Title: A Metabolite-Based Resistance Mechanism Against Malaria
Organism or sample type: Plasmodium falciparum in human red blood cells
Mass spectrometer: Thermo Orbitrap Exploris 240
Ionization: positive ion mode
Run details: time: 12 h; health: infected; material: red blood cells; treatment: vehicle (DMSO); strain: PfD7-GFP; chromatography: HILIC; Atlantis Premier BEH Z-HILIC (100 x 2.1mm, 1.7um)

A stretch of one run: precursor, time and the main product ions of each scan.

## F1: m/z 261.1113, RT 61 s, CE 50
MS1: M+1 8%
56.590  10000
63.767  8818
146.467  9322
156.229  8277

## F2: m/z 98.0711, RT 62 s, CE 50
57.070  10000
98.071  4897

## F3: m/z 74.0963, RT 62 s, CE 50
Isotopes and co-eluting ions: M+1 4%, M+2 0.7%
51.254  10000

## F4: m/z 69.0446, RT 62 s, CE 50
40.828  1421
69.045  10000

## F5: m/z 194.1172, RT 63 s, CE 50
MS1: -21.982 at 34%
58.065  2429
107.049  2402
135.044  10000
194.118  4866

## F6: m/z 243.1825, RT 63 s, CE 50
57.302  8398
63.640  8306
74.409  9292
89.835  8184
97.156  9248
102.091  10000
148.087  9077
165.188  8979
186.273  8223

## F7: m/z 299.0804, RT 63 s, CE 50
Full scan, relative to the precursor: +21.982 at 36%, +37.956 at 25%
54.396  8975
128.611  10000

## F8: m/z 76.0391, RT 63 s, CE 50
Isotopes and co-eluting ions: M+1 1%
40.257  5176
76.039  10000

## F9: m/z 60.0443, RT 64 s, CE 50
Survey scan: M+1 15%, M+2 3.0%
42.034  211
43.018  3640
60.044  10000

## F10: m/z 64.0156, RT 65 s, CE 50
40.233  9619
40.804  10000

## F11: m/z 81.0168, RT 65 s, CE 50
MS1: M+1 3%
63.007  882
65.079  516
65.994  2015
68.925  522
81.017  10000

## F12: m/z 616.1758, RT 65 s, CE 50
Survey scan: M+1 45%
469.915  2435
497.143  7393
498.150  8755
557.165  10000
616.179  9917

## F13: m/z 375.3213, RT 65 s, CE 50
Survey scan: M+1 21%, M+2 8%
81.248  10000
112.432  8579
209.084  8706
345.678  9385

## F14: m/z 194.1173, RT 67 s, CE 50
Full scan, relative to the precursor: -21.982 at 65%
58.065  3054
107.050  1973
135.044  10000
194.117  7129

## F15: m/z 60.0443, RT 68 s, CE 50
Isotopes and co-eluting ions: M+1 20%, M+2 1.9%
42.034  141
43.018  3682
60.044  10000

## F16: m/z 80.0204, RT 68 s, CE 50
62.010  2883
62.014  5444
63.998  6078
64.997  4378
65.001  4902
80.020  10000

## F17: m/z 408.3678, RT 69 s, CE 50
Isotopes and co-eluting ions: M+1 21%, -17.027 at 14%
157.712  8628
213.783  10000

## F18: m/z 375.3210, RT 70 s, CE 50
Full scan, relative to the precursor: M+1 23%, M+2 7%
50.756  10000
69.541  8364
72.462  8452
78.328  8555
83.316  7656
87.367  8535
99.216  9121
212.085  8120
228.425  9863

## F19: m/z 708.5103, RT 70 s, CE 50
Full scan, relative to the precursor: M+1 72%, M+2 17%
319.928  2335
327.078  6860
383.142  5352
439.204  6201
495.263  10000
551.329  9248
559.216  2390
607.387  5029
614.140  2229

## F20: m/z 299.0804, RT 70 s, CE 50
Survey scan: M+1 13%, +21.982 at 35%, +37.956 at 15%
51.931  9414
134.915  9004
158.900  9941
222.908  10000

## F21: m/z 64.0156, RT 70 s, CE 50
47.684  10000
51.199  9878
60.931  8887

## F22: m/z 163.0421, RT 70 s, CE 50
74.607  9629
81.329  9697
90.825  9204
124.480  8657
152.798  10000

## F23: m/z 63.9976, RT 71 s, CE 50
41.923  6606
42.550  6748
42.683  7383
43.920  6606
44.666  7139
46.390  6792
46.784  7251
46.810  6904
47.895  7002
49.593  7480
49.965  6206
50.108  7627
50.385  10000
52.007  6851
52.522  7085
53.443  7075
53.753  6865
53.827  7324
54.382  6841

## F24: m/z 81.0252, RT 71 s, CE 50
42.034  1232
63.006  4775
64.014  952
65.994  10000

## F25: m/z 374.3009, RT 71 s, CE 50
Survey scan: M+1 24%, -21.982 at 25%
58.787  9229
66.330  9199
116.025  9341
163.690  8662
206.631  9126
346.643  10000
370.109  9116

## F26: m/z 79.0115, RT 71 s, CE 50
42.034  1482
61.011  5265
62.018  1010
62.990  420
63.998  10000

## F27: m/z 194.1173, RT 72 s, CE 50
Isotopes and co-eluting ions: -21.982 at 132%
107.049  2065
135.045  10000
162.057  2496
180.149  2321
194.118  6694

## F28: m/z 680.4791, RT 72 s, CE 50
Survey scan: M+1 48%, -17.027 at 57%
120.918  9580
217.203  9810
295.464  10000
480.052  9570

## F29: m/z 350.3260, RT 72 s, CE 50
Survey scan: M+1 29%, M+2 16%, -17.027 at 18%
53.717  7549
71.186  10000
81.087  7485
114.867  8052

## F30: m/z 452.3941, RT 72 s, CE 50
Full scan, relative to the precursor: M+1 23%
98.133  8975
98.866  9302
346.339  10000
389.921  8999
436.134  9990
